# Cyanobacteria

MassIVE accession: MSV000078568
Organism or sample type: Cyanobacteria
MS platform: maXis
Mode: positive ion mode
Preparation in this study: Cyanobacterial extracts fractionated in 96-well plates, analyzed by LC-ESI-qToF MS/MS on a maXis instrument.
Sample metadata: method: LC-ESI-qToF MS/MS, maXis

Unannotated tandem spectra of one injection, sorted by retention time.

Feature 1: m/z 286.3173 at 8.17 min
(116.963,65),
(172.982,47),
(187.172,60),
(215.048,49),
(220.932,62),
(228.228,48),
(229.004,56),
(232.153,51),
(284.290,100),
(284.329,97)

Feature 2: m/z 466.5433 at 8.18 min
(149.134,79),
(165.124,72),
(199.071,80),
(226.943,79),
(318.660,72),
(318.920,84),
(341.196,89),
(425.323,77),
(464.260,100),
(464.291,93)

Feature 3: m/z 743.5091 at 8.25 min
(226.955,8),
(234.110,13),
(292.186,6),
(387.260,5),
(616.393,100),
(617.394,41),
(618.397,14),
(629.420,5),
(630.407,10),
(722.510,4)

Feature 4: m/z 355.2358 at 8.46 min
(113.078,71),
(135.005,75),
(227.057,60),
(237.138,55),
(249.093,56),
(275.294,56),
(313.290,100),
(331.299,63),
(336.201,65),
(353.184,63)

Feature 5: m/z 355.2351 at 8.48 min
(220.933,68),
(248.237,52),
(297.705,53),
(311.293,60),
(314.288,100),
(323.085,56),
(331.292,62),
(331.318,55),
(332.297,56),
(335.282,60)

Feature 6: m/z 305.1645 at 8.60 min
(157.097,64),
(208.960,83),
(232.132,100),
(237.165,66),
(245.890,60),
(285.091,86),
(285.212,84),
(303.109,95),
(303.143,90),
(303.259,76)

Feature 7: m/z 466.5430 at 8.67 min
(215.255,33),
(296.316,38),
(326.255,35),
(327.936,34),
(384.282,34),
(399.274,37),
(405.049,34),
(463.284,80),
(463.777,37),
(464.304,100)

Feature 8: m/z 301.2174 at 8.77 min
(96.089,37),
(143.110,28),
(158.159,29),
(162.910,31),
(185.124,27),
(201.214,30),
(240.237,59),
(257.246,36),
(258.248,100),
(276.261,61)

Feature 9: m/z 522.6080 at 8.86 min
(124.895,68),
(186.106,89),
(243.941,70),
(335.209,73),
(389.873,71),
(408.389,67),
(430.907,67),
(498.490,100),
(500.512,77),
(503.300,95)

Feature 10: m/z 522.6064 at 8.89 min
(92.055,62),
(221.144,82),
(320.869,66),
(485.388,65),
(487.780,87),
(490.805,69),
(501.403,72),
(507.509,77),
(520.317,100),
(520.578,97)

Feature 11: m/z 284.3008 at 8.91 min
(129.116,76),
(130.009,100),
(208.216,83),
(213.132,90),
(215.054,78),
(235.905,86),
(242.147,78),
(268.299,88),
(282.142,95),
(282.273,84)

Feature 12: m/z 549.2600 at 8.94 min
(448.221,18),
(449.227,13),
(477.263,100),
(478.262,39),
(489.230,19),
(493.229,16),
(503.242,30),
(504.250,26),
(505.257,30),
(527.993,16)

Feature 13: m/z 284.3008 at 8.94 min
(97.065,86),
(144.136,74),
(152.167,74),
(167.141,86),
(178.999,100),
(198.232,86),
(211.126,86),
(239.154,94),
(247.250,90),
(269.301,76)

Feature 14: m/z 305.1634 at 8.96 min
(127.116,69),
(162.907,63),
(188.118,69),
(207.177,73),
(238.916,100),
(258.113,80),
(265.098,77),
(281.955,66),
(303.112,66),
(303.196,70)

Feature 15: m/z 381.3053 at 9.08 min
(60.028,96),
(97.099,75),
(136.003,90),
(226.949,80),
(270.311,82),
(273.794,78),
(287.276,100),
(297.162,78),
(338.266,82),
(365.346,98)

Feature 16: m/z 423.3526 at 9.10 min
(101.059,98),
(220.931,94),
(289.937,98),
(353.271,94),
(358.946,94),
(381.319,98),
(405.366,94),
(409.117,96),
(421.232,100),
(421.310,90)

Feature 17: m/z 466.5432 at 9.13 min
(101.063,30),
(210.121,35),
(216.150,28),
(232.129,28),
(242.287,30),
(265.957,41),
(446.362,28),
(456.281,31),
(463.281,100),
(463.783,45)

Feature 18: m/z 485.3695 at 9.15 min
(231.202,47),
(238.021,39),
(312.217,42),
(323.242,45),
(379.157,41),
(425.114,44),
(482.266,100),
(482.521,54),
(482.567,54),
(483.263,45)

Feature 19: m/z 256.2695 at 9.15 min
(61.082,87),
(135.002,72),
(151.094,83),
(210.213,83),
(222.142,91),
(230.867,70),
(236.174,85),
(237.945,81),
(239.248,100),
(242.104,76)

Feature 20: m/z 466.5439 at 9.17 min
(105.073,49),
(171.002,42),
(177.091,68),
(189.170,42),
(343.173,44),
(378.243,46),
(428.352,65),
(445.365,100),
(463.282,62),
(463.786,53)

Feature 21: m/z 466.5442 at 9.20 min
(184.170,48),
(224.161,51),
(242.297,51),
(245.201,47),
(445.368,100),
(446.367,49),
(463.287,62),
(463.377,62),
(464.373,71),
(464.763,49)

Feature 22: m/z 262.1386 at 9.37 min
(137.108,100),
(140.897,80),
(219.097,98)

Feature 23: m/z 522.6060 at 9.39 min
(239.100,51),
(270.308,47),
(375.061,43),
(386.243,42),
(425.923,51),
(455.277,63),
(479.273,58),
(519.375,47),
(520.318,42),
(520.575,100)

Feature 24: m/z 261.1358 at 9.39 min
(188.066,65),
(199.136,56),
(217.213,68),
(217.938,76),
(245.145,59),
(259.074,54),
(259.115,100),
(259.282,59)

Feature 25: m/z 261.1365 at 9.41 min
(157.072,30),
(215.033,36),
(218.117,34),
(241.009,35),
(249.100,40),
(259.079,31),
(259.115,100),
(259.223,45)

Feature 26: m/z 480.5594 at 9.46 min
(188.104,80),
(224.092,80),
(226.949,65),
(265.970,75),
(310.058,74),
(337.318,67),
(351.198,78),
(409.324,100),
(441.297,96),
(478.264,72)

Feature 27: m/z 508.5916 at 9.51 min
(150.056,48),
(151.966,49),
(212.197,51),
(256.264,64),
(284.297,100),
(307.865,57),
(369.229,59),
(437.237,66),
(471.121,55),
(489.469,48)

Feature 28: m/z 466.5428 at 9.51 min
(129.986,69),
(212.099,57),
(226.949,68),
(243.223,62),
(370.875,56),
(407.689,51),
(430.903,51),
(456.315,73),
(463.295,57),
(463.776,100)

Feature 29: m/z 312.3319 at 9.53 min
(116.973,50),
(175.093,48),
(226.946,100),
(246.156,64),
(272.129,55),
(274.789,59),
(276.282,51),
(277.133,57),
(285.158,48),
(310.306,97)

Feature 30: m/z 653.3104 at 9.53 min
(226.951,57),
(465.225,99),
(466.226,62),
(508.287,40),
(535.273,50),
(537.249,60),
(552.274,100),
(553.277,46),
(554.265,39),
(649.452,38)

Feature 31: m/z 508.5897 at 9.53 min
(156.985,78),
(239.082,70),
(256.305,75),
(284.288,78),
(306.898,80),
(401.950,73),
(421.139,83),
(437.243,88),
(471.097,100),
(491.761,70)

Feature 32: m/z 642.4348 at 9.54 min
(133.090,30),
(232.093,30),
(278.105,27),
(430.905,30),
(441.289,31),
(639.406,48),
(639.469,60),
(639.945,44),
(640.414,100),
(640.605,40)

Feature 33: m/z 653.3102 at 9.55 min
(407.222,45),
(451.211,46),
(465.224,38),
(503.243,100),
(504.252,58),
(535.270,84),
(536.275,55),
(552.269,67),
(566.283,68),
(579.254,70)

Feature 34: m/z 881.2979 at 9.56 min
(116.052,7),
(172.116,23),
(288.027,7),
(471.104,100),
(472.106,18),
(473.102,62),
(474.108,17),
(475.097,10),
(476.107,5),
(522.599,5)

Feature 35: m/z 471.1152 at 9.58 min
(116.053,38),
(128.142,28),
(141.958,16),
(172.115,100),
(173.121,26),
(224.912,15),
(265.960,15),
(286.034,16),
(407.938,18),
(469.296,52)

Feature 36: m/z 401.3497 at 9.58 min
(123.120,55),
(129.986,100),
(159.117,70),
(182.897,66),
(201.123,67),
(211.149,59),
(230.158,58),
(231.084,64),
(383.332,59),
(399.302,55)

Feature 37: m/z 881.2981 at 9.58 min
(116.052,7),
(155.962,5),
(172.115,13),
(173.116,11),
(226.952,9),
(471.106,100),
(472.108,31),
(473.102,92),
(474.103,31),
(475.100,18)

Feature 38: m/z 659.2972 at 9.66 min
(226.950,93),
(538.220,51),
(584.278,49),
(585.247,48),
(586.253,44),
(588.265,51),
(599.262,54),
(613.253,44),
(628.271,50),
(657.369,100)

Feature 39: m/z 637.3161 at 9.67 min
(503.241,17),
(545.254,65),
(546.254,34),
(559.269,100),
(560.272,44),
(573.246,29),
(587.265,27),
(588.268,14),
(619.291,67),
(620.291,35)

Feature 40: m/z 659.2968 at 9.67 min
(226.944,53),
(537.227,58),
(585.242,65),
(599.257,91),
(600.268,100),
(613.239,79),
(627.247,58),
(641.268,91),
(642.272,73),
(657.357,65)

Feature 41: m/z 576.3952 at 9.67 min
(231.072,58),
(232.129,60),
(256.957,55),
(265.973,56),
(270.972,60),
(395.731,57),
(507.307,79),
(565.885,100),
(573.329,86),
(574.395,63)

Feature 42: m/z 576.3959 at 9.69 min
(144.078,43),
(158.976,41),
(210.117,46),
(442.862,49),
(444.858,42),
(540.845,42),
(569.313,43),
(573.407,57),
(573.897,48),
(574.406,100)

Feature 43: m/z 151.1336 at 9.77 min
(76.945,6),
(93.068,6),
(106.060,7),
(107.076,8),
(120.080,10),
(121.090,7),
(134.097,29),
(135.104,100),
(136.110,15),
(151.131,43)

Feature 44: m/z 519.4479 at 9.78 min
(90.980,70),
(165.081,44),
(244.946,50),
(247.087,80),
(270.312,67),
(317.947,46),
(469.438,44),
(486.752,51),
(499.489,45),
(517.383,100)

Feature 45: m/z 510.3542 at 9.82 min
(270.311,6),
(470.331,7),
(471.117,9),
(499.342,6),
(499.845,8),
(507.298,7),
(507.808,6),
(508.321,7),
(508.459,6),
(508.578,100)

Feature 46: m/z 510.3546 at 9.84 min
(173.077,11),
(226.948,14),
(256.263,13),
(266.863,8),
(351.205,9),
(363.796,9),
(500.357,7),
(507.321,25),
(507.873,8),
(508.578,100)

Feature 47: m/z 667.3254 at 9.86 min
(226.947,69),
(422.245,62),
(466.237,67),
(521.290,100),
(549.285,60),
(566.288,60),
(567.288,91),
(575.264,67),
(593.272,61),
(594.272,90)

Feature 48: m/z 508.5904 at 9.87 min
(144.074,54),
(210.115,56),
(256.259,64),
(256.296,100),
(284.319,56),
(298.306,52),
(313.343,53),
(326.359,51),
(373.709,51),
(499.857,49)

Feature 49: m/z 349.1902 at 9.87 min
(247.043,43),
(281.143,38),
(307.282,39),
(346.174,43),
(346.785,44),
(347.137,33),
(347.171,100),
(347.252,42),
(347.664,41)

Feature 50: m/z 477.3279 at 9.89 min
(158.961,34),
(161.020,36),
(165.124,33),
(195.132,42),
(408.232,33),
(474.128,100),
(474.290,49),
(474.384,40),
(475.321,36),
(475.367,41)

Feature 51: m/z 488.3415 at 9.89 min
(200.957,58),
(217.084,100),
(239.091,68),
(342.260,56),
(358.787,87),
(477.836,62),
(485.294,90),
(485.792,59),
(486.223,63),
(486.309,71)

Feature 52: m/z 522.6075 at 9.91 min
(165.165,43),
(214.156,46),
(226.946,57),
(240.271,46),
(270.316,56),
(389.862,44),
(488.338,100),
(489.335,46),
(503.317,45),
(520.318,49)

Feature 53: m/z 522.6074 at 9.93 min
(232.117,45),
(270.316,100),
(271.331,82),
(456.863,89),
(457.263,52),
(488.337,88),
(498.484,44),
(519.348,84),
(520.446,84),
(520.580,54)

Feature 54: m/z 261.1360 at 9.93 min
(105.073,64),
(131.000,46),
(149.010,45),
(208.135,59),
(250.313,49),
(258.276,49),
(259.078,93),
(259.113,100),
(259.276,37)

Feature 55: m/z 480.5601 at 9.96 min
(268.296,38),
(373.928,40),
(437.341,66),
(444.803,46),
(445.773,38),
(454.289,37),
(459.031,40),
(477.171,39),
(477.317,100),
(478.277,50)

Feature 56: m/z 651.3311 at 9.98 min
(473.232,20),
(477.228,10),
(503.240,20),
(549.288,19),
(559.267,100),
(560.274,40),
(561.278,11),
(587.264,20),
(633.302,44),
(634.307,12)

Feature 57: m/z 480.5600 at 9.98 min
(97.069,16),
(121.064,18),
(149.000,22),
(153.053,17),
(171.065,17),
(270.316,35),
(349.224,17),
(438.184,17),
(477.316,95),
(478.317,100)

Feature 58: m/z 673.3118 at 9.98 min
(179.970,33),
(527.194,50),
(537.213,42),
(599.254,100),
(600.272,65),
(601.277,45),
(655.291,43),
(669.239,34),
(669.444,40),
(671.396,48)

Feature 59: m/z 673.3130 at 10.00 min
(217.101,39),
(265.965,30),
(537.231,50),
(583.267,37),
(599.258,100),
(600.272,51),
(601.265,53),
(627.252,54),
(655.279,30),
(671.403,33)

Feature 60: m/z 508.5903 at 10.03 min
(226.947,100),
(270.308,89),
(306.906,82),
(339.225,71),
(366.320,93),
(387.264,75),
(439.147,71),
(441.155,75),
(467.339,70),
(505.280,70)

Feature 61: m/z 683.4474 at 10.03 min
(226.950,100),
(253.187,68),
(283.259,72),
(293.220,63),
(479.866,58),
(635.720,75),
(645.386,62),
(660.940,76),
(679.949,72),
(680.961,70)

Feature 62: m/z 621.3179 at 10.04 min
(115.078,41),
(226.946,42),
(290.103,40),
(492.724,41),
(547.274,52),
(551.350,45),
(561.290,100),
(562.289,41),
(593.280,78),
(619.426,40)

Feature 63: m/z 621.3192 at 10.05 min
(317.280,12),
(459.214,30),
(461.234,28),
(462.234,14),
(462.269,13),
(491.213,23),
(521.277,14),
(561.283,100),
(562.288,51),
(618.418,13)

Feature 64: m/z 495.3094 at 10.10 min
(158.963,36),
(226.951,100),
(294.935,15),
(360.320,15),
(362.923,43),
(414.266,20),
(442.934,16),
(453.785,14),
(492.549,36),
(493.303,20)

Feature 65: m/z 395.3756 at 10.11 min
(133.104,15),
(145.098,21),
(146.106,13),
(147.118,15),
(150.028,19),
(159.112,23),
(161.131,24),
(283.236,17),
(393.211,100),
(393.302,24)

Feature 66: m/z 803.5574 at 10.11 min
(201.132,8),
(272.695,7),
(301.141,12),
(302.138,7),
(310.907,7),
(327.140,7),
(331.086,7),
(413.265,100),
(414.267,30),
(445.165,7)

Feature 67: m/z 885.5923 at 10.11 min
(226.950,15),
(413.264,40),
(414.267,11),
(493.471,7),
(494.564,23),
(495.298,100),
(495.576,12),
(496.301,25),
(497.308,11),
(799.452,8)

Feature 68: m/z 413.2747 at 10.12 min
(109.102,77),
(123.118,23),
(144.093,23),
(159.118,34),
(301.140,30),
(329.744,23),
(395.363,100),
(396.371,36),
(410.480,32),
(411.336,34)

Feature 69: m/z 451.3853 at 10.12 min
(121.101,26),
(142.060,28),
(210.112,24),
(279.268,33),
(337.179,22),
(345.005,26),
(350.810,26),
(413.263,100),
(414.276,48),
(449.342,38)

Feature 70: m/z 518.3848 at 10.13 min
(94.065,38),
(99.078,38),
(146.123,33),
(208.101,35),
(329.191,37),
(361.193,36),
(362.197,33),
(393.110,43),
(451.376,100),
(474.314,41)

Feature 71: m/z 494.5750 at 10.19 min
(158.967,19),
(162.889,20),
(226.951,100),
(363.804,19),
(373.244,26),
(446.934,20),
(491.284,21),
(491.333,19),
(491.409,21),
(492.547,52)

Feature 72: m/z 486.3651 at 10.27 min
(158.961,81),
(202.121,71),
(226.951,100),
(264.868,71),
(289.081,69),
(290.212,68),
(353.058,72),
(374.227,64),
(395.220,67),
(471.459,74)

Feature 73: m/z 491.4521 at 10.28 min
(177.106,43),
(184.892,64),
(201.092,57),
(242.283,72),
(270.316,78),
(271.326,54),
(424.274,66),
(488.260,44),
(488.336,100),
(489.313,69)

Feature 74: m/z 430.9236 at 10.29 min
(158.965,13),
(159.966,9),
(164.984,8),
(226.951,100),
(227.956,10),
(294.937,9),
(362.926,13),
(428.281,12),
(429.317,25),
(429.397,9)

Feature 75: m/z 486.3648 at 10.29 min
(226.949,53),
(275.106,45),
(288.195,49),
(289.080,47),
(343.118,44),
(352.322,53),
(374.237,100),
(473.327,44),
(481.092,44),
(483.382,47)

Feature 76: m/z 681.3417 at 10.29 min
(270.976,39),
(480.284,38),
(493.256,45),
(494.561,53),
(521.295,46),
(564.267,51),
(593.318,50),
(594.321,100),
(595.329,40),
(679.480,53)

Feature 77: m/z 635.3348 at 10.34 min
(158.962,29),
(226.952,39),
(362.923,30),
(430.911,32),
(460.215,21),
(533.253,21),
(561.284,100),
(562.283,43),
(563.299,43),
(564.302,19)

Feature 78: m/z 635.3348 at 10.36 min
(158.965,31),
(226.951,100),
(362.924,36),
(430.917,53),
(460.230,41),
(461.228,40),
(533.251,22),
(561.285,82),
(562.285,48),
(563.307,41)

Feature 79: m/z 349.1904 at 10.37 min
(189.121,64),
(220.993,69),
(280.257,74),
(307.258,72),
(333.844,85),
(347.128,62),
(347.169,100)

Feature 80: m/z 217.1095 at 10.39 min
(215.010,22),
(215.086,33),
(215.122,100)

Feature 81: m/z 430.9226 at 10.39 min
(158.961,12),
(175.111,8),
(175.149,8),
(213.158,12),
(226.950,82),
(294.937,9),
(362.933,7),
(415.254,8),
(428.287,12),
(429.371,100)

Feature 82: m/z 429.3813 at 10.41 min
(157.104,11),
(158.963,31),
(175.110,14),
(226.950,100),
(227.953,12),
(229.159,9),
(393.346,13),
(411.362,12),
(415.259,11),
(427.283,38)

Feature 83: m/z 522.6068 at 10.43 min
(184.884,49),
(239.156,43),
(249.109,45),
(252.876,39),
(276.163,46),
(320.866,82),
(387.273,63),
(488.326,47),
(519.828,50),
(520.580,100)

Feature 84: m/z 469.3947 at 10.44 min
(135.116,74),
(172.119,70),
(173.111,61),
(388.680,62),
(427.288,60),
(452.404,69),
(466.535,100),
(467.289,71),
(467.512,69),
(467.539,74)

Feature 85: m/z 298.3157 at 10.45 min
(158.954,59),
(181.125,46),
(184.891,100),
(226.952,62),
(263.144,75),
(281.818,63),
(283.173,46)

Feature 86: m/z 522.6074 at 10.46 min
(249.914,60),
(270.311,70),
(271.161,48),
(320.859,46),
(388.861,53),
(418.318,34),
(485.309,44),
(519.569,41),
(519.844,56),
(520.583,100)

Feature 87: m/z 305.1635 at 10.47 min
(248.908,35),
(272.869,56),
(286.195,61),
(303.102,39),
(303.142,100)

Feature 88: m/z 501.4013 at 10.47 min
(158.963,69),
(184.886,37),
(226.952,100),
(227.960,44),
(295.946,27),
(303.159,26),
(362.924,46),
(437.234,30),
(487.315,31),
(487.344,34)

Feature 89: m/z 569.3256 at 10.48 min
(158.961,27),
(226.952,100),
(294.937,32),
(337.139,24),
(362.932,50),
(406.360,23),
(430.913,71),
(532.353,23),
(566.899,22),
(567.325,24)

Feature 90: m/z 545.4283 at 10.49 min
(139.992,73),
(199.098,73),
(218.159,68),
(226.951,96),
(361.197,100),
(400.903,71),
(419.277,92),
(438.505,73),
(498.485,70),
(542.399,68)

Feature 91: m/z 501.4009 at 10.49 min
(158.960,16),
(226.950,100),
(318.860,11),
(320.863,14),
(335.253,12),
(375.253,26),
(437.231,14),
(441.335,12),
(459.219,11),
(477.885,14)

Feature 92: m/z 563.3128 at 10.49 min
(158.966,62),
(226.951,81),
(362.929,100),
(430.914,42),
(435.252,47),
(447.219,37),
(535.270,67),
(535.307,78),
(536.282,76),
(561.399,57)

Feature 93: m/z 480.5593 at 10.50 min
(166.085,27),
(218.109,23),
(256.271,23),
(291.232,27),
(292.982,23),
(389.324,23),
(441.297,100),
(442.302,32),
(442.364,30),
(477.320,26)

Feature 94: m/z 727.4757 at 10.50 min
(158.962,68),
(226.951,100),
(287.125,55),
(305.280,55),
(362.950,60),
(592.815,56),
(641.409,59),
(657.359,93),
(663.465,57),
(725.452,76)

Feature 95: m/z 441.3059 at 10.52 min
(158.964,91),
(169.042,68),
(226.919,59),
(273.053,72),
(296.878,80),
(400.954,67),
(403.365,67),
(410.253,63),
(438.256,100),
(439.235,72)

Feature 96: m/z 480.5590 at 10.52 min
(134.091,17),
(226.952,18),
(273.949,21),
(314.165,19),
(368.889,17),
(411.148,17),
(441.296,100),
(449.732,17),
(478.272,24),
(478.733,16)

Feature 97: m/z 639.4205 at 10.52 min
(129.993,52),
(179.015,43),
(276.147,44),
(283.263,48),
(387.958,45),
(394.706,45),
(569.302,100),
(577.486,44),
(637.331,68),
(637.419,49)

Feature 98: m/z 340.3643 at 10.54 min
(117.959,75),
(129.986,72),
(135.012,86),
(191.083,68),
(229.976,65),
(252.880,100),
(255.116,72),
(323.174,67),
(324.299,79),
(338.351,72)

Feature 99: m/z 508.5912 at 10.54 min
(151.966,44),
(256.303,73),
(276.153,49),
(441.300,100),
(442.300,48),
(442.875,57),
(489.804,48),
(499.218,46),
(506.554,89),
(506.563,45)

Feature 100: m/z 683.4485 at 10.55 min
(226.950,26),
(509.195,37),
(527.204,92),
(541.227,24),
(581.259,34),
(599.261,31),
(641.277,28),
(642.277,100),
(643.288,55),
(681.328,23)
